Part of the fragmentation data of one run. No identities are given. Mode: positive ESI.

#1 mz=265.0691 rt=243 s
247.1309	100
206.1276	39
205.1097	11
229.2181	10
219.1846	7
207.0794	7
237.2925	6
137.1012	5
177.1601	4
149.0502	4
217.0856	4

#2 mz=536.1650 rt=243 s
299.0614	100
281.0506	72
149.0447	68
344.9766	34
415.0357	20
167.0554	17
221.0842	15
359.0277	14
225.0430	9
341.0174	8
223.0632	8
326.9661	6
239.0947	6
184.0727	6

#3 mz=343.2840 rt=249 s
231.1807	100
240.2324	55
325.0727	47
243.1092	42
282.2753	40
119.0446	37
313.1093	21
326.1539	21
101.1319	15
298.9930	14
255.1914	13
287.2411	11
213.0267	11
181.0827	11
241.1784	11
269.1790	10
147.1003	10
300.0785	10
281.0706	10
297.1676	7
171.1037	7
315.2446	7

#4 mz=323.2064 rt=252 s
305.1982	100
247.1554	80
189.0054	66
265.1136	56
323.2082	36
131.0059	34
207.1833	28
210.8738	26
113.0676	24
262.9741	21
306.0081	20
277.1489	17
287.0898	15
249.0505	13
291.1472	13
209.0118	8
237.9091	8
280.1693	8
251.0880	6
282.1619	6
278.9249	6
275.1212	5

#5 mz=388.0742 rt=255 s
371.1943	100
370.1857	28
303.0332	9
344.0497	7
353.1537	7
330.1349	6
238.0180	5
352.2205	5
328.0406	5
341.3618	5
369.1082	4
346.0112	4

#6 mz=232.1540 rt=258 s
107.0523	100
170.1234	30
89.0595	11
215.1209	5
214.0917	5

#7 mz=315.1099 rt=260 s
297.2187	100
298.2484	45
117.0611	35
187.0499	18
283.2188	16
241.2052	14
193.0924	13
287.2156	13
259.0674	12
255.2746	11
203.1280	11
273.1909	10
254.2286	10
269.1999	9
111.1337	7
205.0970	7
207.0623	6
175.0070	6
279.2254	6
243.1877	6
230.1189	6
270.8557	6

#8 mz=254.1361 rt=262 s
236.1530	100
237.1245	44
194.0536	25
218.1259	19
128.9660	16
226.1874	13
222.2227	13
150.1333	11
211.0215	9
195.2180	8
210.1113	8
212.0750	8
172.1389	8
196.0619	8
208.0615	8
190.2069	6
184.1342	5
227.1301	5
138.1321	4

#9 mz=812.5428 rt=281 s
605.5818	100
208.0428	72
725.6500	63
627.6515	62
714.6823	41
794.5464	17
795.6731	7
775.5182	7
725.0258	7
530.5430	6
645.6577	5
752.6205	5
668.5038	4
753.6636	4

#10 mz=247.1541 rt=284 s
229.1957	100
113.1118	98
124.0629	39
230.1975	27
205.0746	19
175.1009	18
201.1844	17
107.0071	14
148.9838	11
108.0259	10
191.1169	7
135.0896	6
161.1815	6
199.0849	6
157.0574	4
105.1242	4

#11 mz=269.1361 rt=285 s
251.1317	100
252.1001	27
233.1571	15
213.0232	10
241.1188	7
209.2070	6
223.1245	4

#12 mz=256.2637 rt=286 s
159.0110	100
238.1136	32
239.0916	27
131.1118	4

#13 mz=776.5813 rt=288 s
591.6798	100
718.5288	10
758.8156	8
371.0613	8
749.0319	7
758.0752	6
489.5201	6
733.0098	5
731.2773	5
678.7593	4
691.7799	4

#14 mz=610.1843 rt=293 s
355.0695	100
285.0093	27
221.0840	26
149.0447	20
299.0611	20
239.0947	14
281.0505	13
400.9843	11
415.0361	10
418.9939	7
344.9744	5

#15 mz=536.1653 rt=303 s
299.0612	100
281.0507	82
149.0447	61
415.0361	53
344.9760	25
359.0275	17
167.0553	15
221.0842	14
223.0630	10
341.0183	9
326.9650	6
239.0939	5

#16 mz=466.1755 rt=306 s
449.1743	100
448.1302	21
405.9656	7
431.3166	5

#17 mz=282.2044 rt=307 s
250.1320	100
264.1296	18
265.2203	13
247.2608	8

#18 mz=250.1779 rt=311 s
232.0896	100
233.0838	49
173.1411	42
208.1459	28
208.9840	21
159.0874	18
127.0650	16
204.1486	16
168.0705	10
194.0675	9
166.0121	9
215.0847	9
217.1487	8
135.0918	8
247.9962	7
192.1135	7
165.0173	7
146.9466	6
188.1579	5
181.8974	5
218.1613	5
134.1571	4

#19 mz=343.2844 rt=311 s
240.2322	100
343.2888	45
164.9207	36
128.9536	26
114.0229	25
211.2010	25
213.7558	25
265.9374	23
200.0052	21

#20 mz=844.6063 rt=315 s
659.6820	100
826.5211	17
757.6923	13
844.6045	12
827.2670	11
810.6829	5
759.2078	4
760.1113	4
503.4092	4

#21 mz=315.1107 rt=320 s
297.1561	100
212.2364	78
117.1575	52
241.1616	41
255.1982	33
279.2395	32
269.1507	31
298.2252	26
187.0687	26
283.1647	25
195.1840	20
193.1789	16
227.2759	12
271.1520	11
240.2475	11
233.1819	11
306.2428	10
299.0602	9
270.0269	9
256.9391	9
194.0341	8
284.1147	7

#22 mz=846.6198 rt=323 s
661.7454	100
828.6726	26
564.4779	13
759.5771	13
748.7463	13
734.7361	11
829.3345	8
786.6002	7
749.4747	7
818.7656	6
816.5337	6
639.7302	5
566.1859	5
803.1259	5
760.8624	5
679.8459	4
687.8571	4
741.5275	4

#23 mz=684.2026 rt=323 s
359.0276	100
341.0176	62
355.0692	60
221.0841	39
149.0446	38
225.0422	31
285.0096	25
429.0878	23
239.0946	20
128.9536	19
281.0496	14
167.0555	13
299.0606	11
400.9823	9
418.9934	6
324.9829	5
141.0458	4
511.7671	4
95.0973	4
207.0281	4

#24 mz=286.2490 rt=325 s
269.1241	100
268.1645	64
223.0008	25
177.1304	19
225.2014	15
254.0626	15
224.0994	13
226.2612	13
179.1781	10
188.0723	9
228.2333	8
200.9597	8
244.0793	7
169.0279	7
242.2718	7
243.0857	7
258.2232	7
142.0274	6
89.0965	6
251.2404	5
114.1150	5
174.0833	5

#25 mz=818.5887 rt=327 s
633.6918	100
731.5616	33
800.3755	33
801.1282	20
757.9557	14
785.9949	14
494.2652	11
720.6088	10
783.1625	9
747.3002	9
752.1550	9
477.2786	8
632.7010	7
776.4824	7
558.2065	7
759.4966	6
648.1892	6
615.6315	6
738.2015	5
534.2833	5
730.7810	5
643.5183	5

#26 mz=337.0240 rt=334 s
319.2631	100
239.0243	15
162.9493	13
263.1945	12
320.3398	12
255.1449	11
141.0959	11
158.9765	11
305.2864	10
277.1147	10
175.1037	10
262.1927	9
301.2145	9
219.1684	9
221.0287	7
238.0849	7
83.0859	7
294.9908	6
197.0781	5
291.3255	5
227.1141	5
224.1598	5

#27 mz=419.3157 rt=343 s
275.0666	100
293.0982	61
127.1047	43
401.1750	17
85.0679	11
402.0915	11
148.9715	11
384.3371	9
387.2368	8
359.0464	7
297.2030	7

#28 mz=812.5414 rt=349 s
725.6466	100
605.6136	95
208.0453	88
627.6822	49
714.6355	37
794.9650	11
645.7545	9
795.5856	4

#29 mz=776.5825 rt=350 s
591.6060	100
758.7850	40
553.3397	15
485.0361	15
704.4908	13
447.9937	13
696.0709	12
691.1989	12
759.8470	11
753.2472	11
285.1030	11
494.8226	11
691.8091	10
604.7321	10
577.3953	10
717.6577	9
765.9122	9
636.5681	8
689.6456	8
700.9045	8
698.9828	8
407.2903	7

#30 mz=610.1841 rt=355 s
355.0696	100
285.0090	30
221.0840	26
299.0612	17
149.0448	15
239.0946	14
281.0504	13
400.9838	10
415.0369	8
418.9953	7
167.0552	5

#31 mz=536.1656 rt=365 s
299.0612	100
281.0506	73
149.0446	59
415.0363	41
344.9762	28
167.0553	16
359.0284	15
221.0839	11
223.0633	9
341.0172	8
239.0956	5
326.9642	5

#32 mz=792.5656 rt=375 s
607.5782	100
705.5383	44
775.3052	37
605.5671	34
694.7695	31
774.2704	19
784.1738	14
606.4673	10
492.2344	8
495.2414	8
353.1115	8
660.1254	8
515.4506	8
735.0961	8
489.1681	7
536.2441	6
779.7078	6
623.2590	6
621.1765	6
183.9869	6
589.5253	5
748.2399	5

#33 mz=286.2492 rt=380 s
269.0854	100
268.0930	65
226.2690	14
251.2964	13
241.1956	12
258.1521	10
204.0875	9
210.1195	6
225.0484	6
250.1234	5
244.9958	5
230.1026	5

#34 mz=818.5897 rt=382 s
633.5712	100
731.5118	30
800.5320	22
733.3717	7
801.4377	7
720.4386	6
688.5717	5
634.3296	5
659.8539	4
615.6325	4

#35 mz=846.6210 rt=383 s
661.6356	100
759.6632	28
564.3029	18
828.6141	14
761.0560	10
662.5908	7
475.2885	6
605.6308	6
829.4866	6
802.8027	6
823.7236	5
642.5635	5
688.0475	5
790.4103	5
826.6429	5
767.0087	4
505.5380	4

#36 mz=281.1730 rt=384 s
281.1747	100
263.1840	98
245.2076	31
253.1747	29
182.1195	22
171.0996	15
235.2132	12
221.1844	11
223.0204	10
239.1211	8
249.2261	6
159.1451	5
169.0677	5
161.1635	5
111.1183	5
105.1142	4
203.1529	4
167.1183	4

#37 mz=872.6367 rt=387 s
687.7328	100
785.6451	39
588.3243	19
854.4082	14
828.6680	9
827.8646	9
786.6189	8
855.6940	8
590.3076	7
838.5063	6
857.6676	6
774.6433	6
787.4772	6
809.3656	6
855.0588	5
834.7488	5
840.5555	5
784.8877	4
837.3458	4

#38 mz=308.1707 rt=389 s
238.0794	100
266.9888	63
247.0727	23
224.9781	22
290.1746	15
105.0332	12
238.1546	10
152.1060	9
249.0798	6
267.1475	5

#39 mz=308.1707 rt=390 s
247.0366	100
238.0486	37
290.2747	34
308.1683	28
267.0092	26
291.1758	17
233.1844	15
226.2146	12
99.0362	9
117.0871	6
250.1234	5
248.0384	5
272.3429	5

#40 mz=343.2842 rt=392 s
243.0990	100
143.0103	68
105.0333	32
98.9842	27
199.0726	23
240.2305	22
101.0961	17
138.9925	15
303.1534	13
124.9997	13
187.0349	11
325.1813	11
230.9685	10
293.8130	8
121.0283	7
284.0574	7
287.0685	7
127.0489	6
279.1261	6
164.9190	6
150.9328	6
91.0577	6

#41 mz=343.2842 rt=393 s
243.0402	100
325.0841	26
231.0920	20
299.0898	12
240.2348	10
118.9961	6
225.1445	5
326.0446	5
199.0914	5
283.1696	4

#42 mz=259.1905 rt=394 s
241.0875	100
147.1300	56
242.1231	52
137.1030	45
198.9850	30
203.1044	22
227.2253	17
185.1263	15
171.1849	13
217.2728	11
129.1303	11
201.0559	10
213.1475	9
175.1152	8
229.1115	7
216.1036	7
231.2245	7
195.1241	7
149.1111	7
223.1256	7
215.1723	6
173.1720	5

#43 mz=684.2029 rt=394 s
359.0279	100
355.0695	59
341.0172	52
221.0842	39
149.0447	34
429.0888	34
225.0421	27
239.0946	19
299.0620	18
285.0088	14
281.0499	12
400.9827	6
223.0638	5
539.1102	4
519.7607	4
167.0533	4

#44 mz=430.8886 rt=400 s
320.9134	100
318.8816	50
208.9525	10
210.9615	5
413.2261	4

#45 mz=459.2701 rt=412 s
459.2669	100
441.1552	65
403.2531	47
398.8613	40
415.1460	29
427.1606	18
450.7435	18
442.1861	17
401.4184	17
361.2540	15
374.1822	13
339.1784	10
431.2149	10
341.2969	8
382.2470	8
413.3164	8
419.0722	7
417.1776	7
375.1379	6
365.1798	6
265.2713	5
440.4323	5

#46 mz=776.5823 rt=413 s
591.5382	100
758.4469	39
397.3220	14
718.3730	14
669.1815	13
592.4286	11
599.5698	10
646.4509	9
689.2510	9
678.9144	9
675.3323	8
732.4138	8
614.4661	8
714.0815	8
740.2626	7
715.4869	7
747.5037	7
588.6008	7
612.0460	6
719.3907	6
587.3197	6
744.3411	5

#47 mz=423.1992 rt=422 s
405.1602	100
240.1716	66
375.1883	51
363.0926	30
393.2903	21
406.2209	21
414.8487	16
378.8315	13
365.0782	12
387.3831	11
243.0435	7
388.3073	7
376.9338	7
240.9750	7
364.0899	7
357.2097	6
323.2114	6
379.8050	5
338.9466	5
251.1552	5
382.1438	5
319.0979	5

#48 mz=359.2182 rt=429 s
341.1474	100
323.1046	14
342.1256	10
299.0914	10
316.9963	9
239.1542	6
313.2080	5
327.0995	5
324.2255	4
315.0322	4

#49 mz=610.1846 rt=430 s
355.0699	100
285.0095	32
221.0841	29
299.0613	19
149.0447	18
239.0948	15
400.9838	11
281.0503	11
415.0368	10
418.9944	7
344.9759	6
167.0554	5

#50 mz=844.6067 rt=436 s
659.6233	100
826.6515	17
757.6074	12
827.4459	6
677.4271	5
759.4200	5

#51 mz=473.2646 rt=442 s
455.2220	100
387.7803	77
464.8069	42
428.8606	42
456.2287	36
417.1805	31
413.0973	30
415.2952	22
429.9576	21
408.6864	14
399.2725	12
391.1359	12
361.1426	11
369.9039	11
411.1204	11
357.0157	10
397.1183	10
437.3675	10
441.3385	8
370.9696	8
463.6579	8
342.7356	7

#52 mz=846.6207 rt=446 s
661.7234	100
759.4987	25
660.8016	11
829.1450	10
564.3271	9
748.7450	7
812.6681	6
679.4500	6
605.7382	6
828.3218	5
843.3832	5
639.5427	5
716.2247	5
662.7526	5
788.4258	5
792.3837	5
803.5697	4
837.9349	4
761.9042	4
630.2318	4
659.6667	4
562.8766	4

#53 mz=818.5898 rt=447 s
633.6139	100
783.3179	76
731.5768	25
800.4666	15
729.3507	14
720.6949	11
774.4459	8
809.1488	7
653.2455	7
733.3491	7
421.0397	5
801.4200	4

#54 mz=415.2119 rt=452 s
119.0505	100
295.0729	35
397.2165	13
277.0139	9
126.9759	6
133.0429	6
279.0780	4
247.1297	4

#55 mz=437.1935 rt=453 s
437.1974	100
324.8998	15
322.8763	14
419.2309	8
326.9254	3
377.0971	3
211.0684	2
428.5107	2
381.1303	1
351.8447	1
375.1605	1
401.1632	1
210.1894	1
393.0192	1
378.0186	1
323.7091	1
420.0880	1
303.3777	1
318.9608	1
337.2149	1
395.1266	1
389.7505	1

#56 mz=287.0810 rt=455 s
177.0105	100
269.0821	28
231.0657	6
227.1021	5

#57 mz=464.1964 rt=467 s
171.1376	100
391.0728	86
406.0120	31
447.1707	31
408.1049	26
428.3086	23
448.2878	22
425.2721	20
222.2424	20
360.1903	19
145.0093	19
337.1634	18
314.2541	18

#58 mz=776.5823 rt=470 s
591.6998	100
754.0375	23
365.3602	13
718.9646	11
698.4326	9
758.8706	9
534.5131	8
275.2764	7
758.2375	7
296.0934	6
757.2714	6
463.9850	6
647.1312	6
348.1971	6
741.5936	6
609.2731	6
199.0177	5
519.9944	5
673.1346	5
602.7755	5
527.1193	5
537.0486	4

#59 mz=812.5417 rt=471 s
725.5400	100
207.8667	88
605.5829	84
714.6753	56
627.6261	43
645.7203	11
528.2802	7
794.4375	5
454.2813	5
767.8538	4
683.0752	4

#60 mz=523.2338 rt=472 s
505.1504	100
465.1337	42
463.1582	13
438.1380	9
487.2278	9
506.0384	9
514.1024	8
478.7769	8
264.8891	6
435.4481	6
449.0189	6
479.7303	5
466.0571	4

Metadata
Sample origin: Homo sapiens
Mass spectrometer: LTQ Orbitrap Velos
Preparation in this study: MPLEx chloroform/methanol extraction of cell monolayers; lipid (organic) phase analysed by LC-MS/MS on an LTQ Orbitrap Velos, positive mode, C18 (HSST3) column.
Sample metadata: material: cultured lung cells, lipid extract; method: lipidomics LC-MS/MS, positive mode, C18 column, LTQ Orbitrap Velos; treatment: mock infection; strain: Calu-3; time: 7 h; extract: MPLEx chloroform/methanol, organic phase (lipids)
Dataset: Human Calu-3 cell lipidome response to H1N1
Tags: omics, lipidomics, H7N9
